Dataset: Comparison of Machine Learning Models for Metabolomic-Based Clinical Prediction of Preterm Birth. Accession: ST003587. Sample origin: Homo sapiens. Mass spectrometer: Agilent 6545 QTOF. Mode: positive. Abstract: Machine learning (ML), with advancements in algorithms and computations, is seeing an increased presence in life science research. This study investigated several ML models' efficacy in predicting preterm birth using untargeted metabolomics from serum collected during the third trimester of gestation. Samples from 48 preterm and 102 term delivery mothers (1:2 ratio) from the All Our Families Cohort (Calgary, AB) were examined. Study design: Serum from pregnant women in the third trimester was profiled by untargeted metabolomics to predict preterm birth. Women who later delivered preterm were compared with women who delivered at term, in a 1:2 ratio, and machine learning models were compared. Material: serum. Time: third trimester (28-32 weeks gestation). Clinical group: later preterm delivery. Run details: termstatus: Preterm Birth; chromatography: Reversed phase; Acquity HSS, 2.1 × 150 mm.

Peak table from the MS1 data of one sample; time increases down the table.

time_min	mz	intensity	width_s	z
8.19	303.119	5.8e2	3	-
8.20	230.113	8.1e2	3	-
8.20	265.144	7.8e2	4	-
8.20	325.161	7.8e2	16	-
8.21	472.301	2.6e3	3	1
8.21	285.065	1.3e3	4	-
8.21	224.095	8.8e2	4	-
8.21	379.208	7.5e2	4	-
8.21	401.249	7.2e2	8	-
8.21	347.265	6.2e2	3	-
8.21	450.319	1.2e3	3	1
8.21	414.298	1.1e3	4	-
8.21	307.150	9.8e2	12	-
8.21	432.308	9.5e2	3	-
8.21	383.173	7.7e2	3	-
8.21	244.637	5.8e2	3	-
8.22	608.372	1.4e3	11	1
8.22	302.304	1.3e3	4	1
8.22	140.068	1.1e3	14	-
8.22	219.135	1.0e3	5	-
8.22	257.070	9.5e2	4	-
8.22	353.155	6.5e2	4	-
8.22	357.223	6.5e2	7	-
8.22	179.143	1.1e3	4	-
8.23	265.176	1.1e3	6	-
8.23	299.145	4.4e3	4	1
8.23	279.156	1.3e3	5	-
8.23	608.874	9.5e2	10	2
8.23	330.245	7.5e2	3	-
8.23	440.265	6.8e2	13	-
8.23	323.145	5.8e2	6	-
8.24	586.359	1.7e3	10	2
8.24	233.151	6.9e2	8	-
8.25	253.140	3.3e3	4	1
8.25	309.130	2.7e3	4	1
8.25	275.122	2.1e3	4	-
8.25	343.207	6.5e2	5	-
8.25	240.120	6.2e2	5	-
8.26	213.148	1.6e3	4	-
8.26	264.096	1.0e3	4	-
8.26	176.143	2.4e3	4	1
8.26	155.570	1.4e3	4	-
8.26	455.223	8.1e2	4	-
8.26	418.252	7.1e2	18	-
8.26	242.114	6.4e2	4	-
8.26	153.127	6.1e2	4	-
8.26	269.105	6.0e2	4	-
8.27	542.333	2.1e3	10	2
8.27	387.178	1.8e3	4	1
8.27	404.205	1.1e3	4	-
8.27	396.239	1.0e3	12	-
8.27	425.134	1.0e3	4	1
8.28	189.090	8.7e2	4	-
8.28	316.187	5.8e2	3	-
8.29	405.187	2.9e3	4	1
8.29	295.150	1.1e3	10	-
8.29	291.205	7.3e2	4	-
8.29	349.161	1.0e3	10	-
8.30	564.346	1.9e3	11	2
8.30	520.320	1.9e3	12	-
8.30	262.177	1.3e3	4	-
8.30	439.228	8.9e2	4	-
8.31	303.216	3.0e3	4	1
8.31	259.130	1.3e3	9	-
8.31	171.085	1.1e3	3	-
8.31	323.181	6.1e2	25	-
8.31	285.205	4.0e3	4	1
8.31	335.182	3.7e3	5	1
8.31	191.598	1.5e3	3	-
8.31	347.180	1.1e3	5	-
8.32	374.225	9.3e2	13	-
8.32	327.200	8.6e2	4	-
8.32	341.166	6.4e2	5	-
8.33	158.962	4.1e3	131	-
8.33	498.809	1.0e3	10	2
8.33	725.461	6.0e2	15	-
8.33	520.822	1.2e3	9	2
8.34	125.986	3.0e3	130	-
8.34	681.436	1.4e3	14	-
8.34	198.185	1.4e3	4	-
8.34	126.075	7.2e2	4	-
8.35	393.187	1.7e3	4	1
8.36	476.294	1.7e3	11	-
8.36	307.114	1.6e3	4	1
8.36	498.307	1.9e3	11	-
8.37	637.410	2.2e3	13	-
8.37	235.130	8.9e2	4	-
8.38	204.090	2.7e3	4	2
8.38	279.192	1.2e3	6	-
8.38	476.796	9.0e2	10	-
8.38	195.583	6.2e2	3	-
8.39	369.225	3.2e3	4	1
8.39	351.215	2.5e3	4	1
8.39	225.148	1.5e3	4	-
8.39	208.065	8.0e2	3	-
8.39	759.427	2.2e3	2	1
8.39	386.252	1.8e3	3	1
8.39	251.162	1.2e3	5	-
8.39	407.201	9.2e2	10	-
8.39	224.603	8.3e2	3	2
